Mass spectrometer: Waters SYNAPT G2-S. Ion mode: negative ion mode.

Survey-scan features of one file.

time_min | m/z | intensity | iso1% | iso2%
5.71 | 497.203 | 4.6e2 | - | -
5.71 | 194.905 | 3.5e2 | - | -
5.77 | 272.151 | 8.2e2 | - | -
5.77 | 353.088 | 7.7e2 | - | -
5.77 | 421.113 | 7.0e2 | - | -
5.77 | 163.077 | 6.8e2 | - | -
5.77 | 181.086 | 5.4e2 | - | -
5.77 | 310.930 | 3.0e2 | - | -
5.83 | 297.044 | 1.2e3 | - | -
5.83 | 207.066 | 9.1e2 | - | -
5.83 | 463.217 | 6.4e2 | - | -
5.91 | 245.139 | 1.5e3 | - | -
5.91 | 375.164 | 1.2e3 | - | -
5.91 | 399.130 | 6.4e2 | - | -
5.91 | 337.093 | 4.0e2 | - | -
5.97 | 349.151 | 1.4e3 | - | -
5.97 | 479.188 | 1.3e3 | - | -
5.97 | 435.188 | 1.2e3 | - | -
5.97 | 369.064 | 9.3e2 | - | -
5.97 | 391.159 | 9.0e2 | - | -
5.97 | 449.238 | 6.6e2 | - | -
5.97 | 493.169 | 5.5e2 | - | -
6.05 | 259.155 | 1.6e3 | - | -
6.05 | 139.113 | 1.2e3 | - | -
6.05 | 457.170 | 8.1e2 | - | -
6.11 | 476.157 | 1.6e3 | - | -
6.11 | 429.193 | 1.5e3 | - | -
6.11 | 475.217 | 1.4e3 | - | -
6.11 | 475.199 | 1.2e3 | - | -
6.11 | 267.124 | 9.2e2 | - | -
6.11 | 419.134 | 5.4e2 | - | -
6.11 | 543.205 | 4.8e2 | - | -
6.11 | 489.138 | 3.9e2 | - | -
6.19 | 381.136 | 1.4e3 | - | -
6.19 | 399.161 | 1.3e3 | - | -
6.19 | 505.205 | 1.2e3 | - | -
6.19 | 433.151 | 7.6e2 | - | -
6.19 | 421.149 | 7.4e2 | - | -
6.19 | 511.177 | 5.6e2 | - | -
6.25 | 399.183 | 1.3e3 | - | -
6.25 | 473.200 | 1.1e3 | - | -
6.25 | 360.182 | 9.6e2 | - | -
6.25 | 515.208 | 6.5e2 | - | -
6.25 | 238.077 | 4.1e2 | - | -
6.31 | 272.095 | 1.7e3 | - | -
6.31 | 447.162 | 1.5e3 | - | -
6.31 | 395.130 | 1.5e3 | - | -
6.31 | 315.180 | 7.1e2 | - | -
6.31 | 241.144 | 7.0e2 | - | -
6.31 | 375.201 | 5.4e2 | - | -
6.31 | 463.122 | 4.7e2 | - | -
6.39 | 299.185 | 1.7e3 | - | -
6.39 | 423.164 | 1.5e3 | - | -
6.39 | 471.220 | 1.2e3 | - | -
6.39 | 481.169 | 8.4e2 | - | -
6.45 | 505.167 | 1.4e3 | - | -
6.45 | 524.215 | 1.3e3 | - | -
6.45 | 257.175 | 1.1e3 | - | -
6.45 | 209.118 | 8.8e2 | - | -
6.45 | 348.182 | 8.1e2 | - | -
6.45 | 528.246 | 5.5e2 | - | -
6.45 | 287.185 | 4.4e2 | - | -
6.53 | 523.215 | 1.7e3 | - | -
6.53 | 474.175 | 1.5e3 | - | -
6.53 | 417.175 | 1.4e3 | - | -
6.53 | 501.232 | 1.1e3 | - | -
6.53 | 533.292 | 9.9e2 | - | -
6.53 | 459.204 | 9.0e2 | - | -
6.53 | 295.154 | 4.6e2 | - | -
6.59 | 373.185 | 1.7e3 | - | -
6.59 | 485.237 | 1.6e3 | - | -
6.59 | 325.200 | 1.1e3 | - | -
6.59 | 129.019 | 8.3e2 | - | -
6.59 | 555.278 | 7.1e2 | - | -
6.67 | 401.180 | 1.6e3 | - | -
6.67 | 343.212 | 8.6e2 | - | -
6.67 | 362.197 | 5.9e2 | - | -
6.73 | 643.366 | 1.7e3 | - | -
6.73 | 483.183 | 1.7e3 | - | -
6.73 | 271.154 | 1.6e3 | - | -
6.73 | 465.209 | 1.4e3 | - | -
6.73 | 365.124 | 1.3e3 | - | -
6.73 | 539.284 | 1.2e3 | - | -
6.73 | 325.164 | 7.1e2 | - | -
6.73 | 427.232 | 6.3e2 | - | -
6.79 | 211.134 | 1.3e3 | - | -
6.79 | 458.209 | 1.3e3 | - | -
6.79 | 181.124 | 9.8e2 | - | -
6.79 | 501.267 | 9.5e2 | - | -
6.79 | 519.314 | 9.3e2 | - | -
6.79 | 353.197 | 7.9e2 | - | -
6.79 | 311.185 | 7.6e2 | - | -
6.79 | 469.205 | 6.7e2 | - | -
6.87 | 475.256 | 1.6e3 | - | -
6.87 | 495.183 | 1.4e3 | - | -
6.87 | 553.262 | 1.0e3 | - | -
6.87 | 499.252 | 9.5e2 | - | -
6.87 | 369.226 | 8.4e2 | - | -
6.87 | 554.264 | 8.3e2 | - | -
6.87 | 537.267 | 7.6e2 | - | -
6.87 | 330.137 | 6.8e2 | - | -
6.87 | 499.215 | 6.5e2 | - | -
6.87 | 281.175 | 6.0e2 | - | -
6.87 | 441.247 | 5.4e2 | - | -
6.87 | 389.216 | 4.7e2 | - | -
6.93 | 313.164 | 1.6e3 | - | -
6.93 | 401.214 | 9.0e2 | - | -
6.93 | 641.349 | 8.7e2 | - | -
6.93 | 584.230 | 6.6e2 | - | -
6.93 | 329.195 | 6.2e2 | - | -
6.93 | 232.059 | 5.8e2 | - | -
6.93 | 529.298 | 4.4e2 | - | -
7.01 | 531.220 | 1.4e3 | - | -
7.01 | 405.249 | 1.2e3 | - | -
7.01 | 491.227 | 1.2e3 | - | -
7.01 | 281.621 | 1.0e3 | - | -
7.01 | 581.284 | 8.9e2 | - | -
7.01 | 343.174 | 7.5e2 | - | -
7.01 | 540.285 | 4.5e2 | - | -
7.01 | 237.149 | 4.3e2 | - | -
7.07 | 493.205 | 1.7e3 | - | -
7.07 | 353.232 | 1.7e3 | 24 | -
7.07 | 341.196 | 1.2e3 | - | -
7.07 | 402.194 | 9.8e2 | - | -
7.07 | 351.216 | 8.6e2 | - | -
7.07 | 503.284 | 7.3e2 | - | -
7.07 | 439.232 | 6.4e2 | - | -
7.07 | 371.242 | 5.6e2 | - | -
7.15 | 455.226 | 1.7e3 | - | -
7.15 | 241.144 | 1.6e3 | - | -
7.15 | 508.231 | 8.1e2 | - | -
7.15 | 453.246 | 7.1e2 | - | -
7.15 | 443.263 | 7.1e2 | - | -
7.15 | 479.263 | 6.8e2 | - | -
7.15 | 531.313 | 3.9e2 | - | -
7.21 | 489.232 | 1.4e3 | - | -
7.21 | 253.144 | 1.2e3 | - | -
7.21 | 433.242 | 1.0e3 | - | -
7.21 | 457.242 | 9.5e2 | - | -
7.21 | 345.190 | 8.3e2 | - | -
7.21 | 313.201 | 6.6e2 | - | -
7.21 | 478.260 | 4.2e2 | - | -
7.21 | 623.341 | 2.7e2 | - | -
7.27 | 297.169 | 1.5e3 | - | -
7.27 | 427.157 | 1.1e3 | - | -
7.35 | 447.257 | 1.6e3 | - | -
7.35 | 447.225 | 1.4e3 | - | -
7.35 | 347.205 | 1.4e3 | - | -
7.35 | 469.242 | 9.0e2 | 41 | -
7.35 | 501.305 | 5.4e2 | - | -
7.35 | 455.264 | 5.1e2 | - | -
7.35 | 679.363 | 4.2e2 | - | -
7.40 | 467.224 | 1.1e3 | - | -
7.40 | 351.162 | 1.1e3 | - | -
7.40 | 309.170 | 9.5e2 | - | -
7.40 | 471.110 | 6.9e2 | - | -
7.40 | 327.216 | 6.8e2 | - | -
7.40 | 239.083 | 4.8e2 | - | -
7.40 | 503.250 | 4.7e2 | - | -
7.48 | 459.258 | 7.2e2 | - | -
7.48 | 489.209 | 6.8e2 | - | -
7.48 | 359.206 | 5.4e2 | - | -
7.48 | 483.294 | 5.4e2 | - | -
7.48 | 351.182 | 5.1e2 | - | -
7.48 | 457.277 | 4.8e2 | - | -
7.48 | 538.271 | 2.9e2 | - | -
7.54 | 227.128 | 1.2e3 | - | -
7.54 | 209.154 | 9.2e2 | - | -
7.54 | 335.185 | 7.2e2 | - | -
7.54 | 323.185 | 6.8e2 | - | -
7.54 | 523.288 | 6.1e2 | - | -
7.54 | 521.274 | 5.6e2 | - | -
7.54 | 499.256 | 4.7e2 | - | -
7.62 | 373.185 | 1.2e3 | - | -
7.62 | 481.278 | 6.7e2 | - | -
7.62 | 279.159 | 4.7e2 | - | -
7.62 | 471.294 | 4.1e2 | - | -
7.62 | 561.232 | 2.7e2 | - | -
7.62 | 157.012 | 2.6e2 | - | -
7.62 | 256.163 | 2.5e2 | - | -
7.68 | 465.210 | 1.7e3 | - | -
7.68 | 381.227 | 1.5e3 | - | -
7.68 | 409.185 | 9.8e2 | - | -
7.68 | 221.154 | 9.5e2 | - | -
7.68 | 469.278 | 7.7e2 | - | -
7.68 | 513.305 | 5.8e2 | - | -
7.68 | 459.295 | 3.9e2 | - | -
7.68 | 295.189 | 2.6e2 | - | -
7.74 | 257.175 | 9.0e2 | - | -
7.74 | 423.273 | 1.9e2 | - | -
7.82 | 421.255 | 1.3e3 | - | -
7.82 | 279.614 | 1.2e3 | 32 | -
7.82 | 225.069 | 6.2e2 | - | -
7.82 | 393.170 | 5.4e2 | - | -
7.82 | 531.281 | 3.8e2 | - | -
7.82 | 499.295 | 3.7e2 | - | -
7.82 | 395.241 | 3.3e2 | - | -
7.82 | 256.844 | 2.8e2 | - | -
7.82 | 245.568 | 2.4e2 | - | -
7.82 | 487.291 | 2.2e2 | - | -
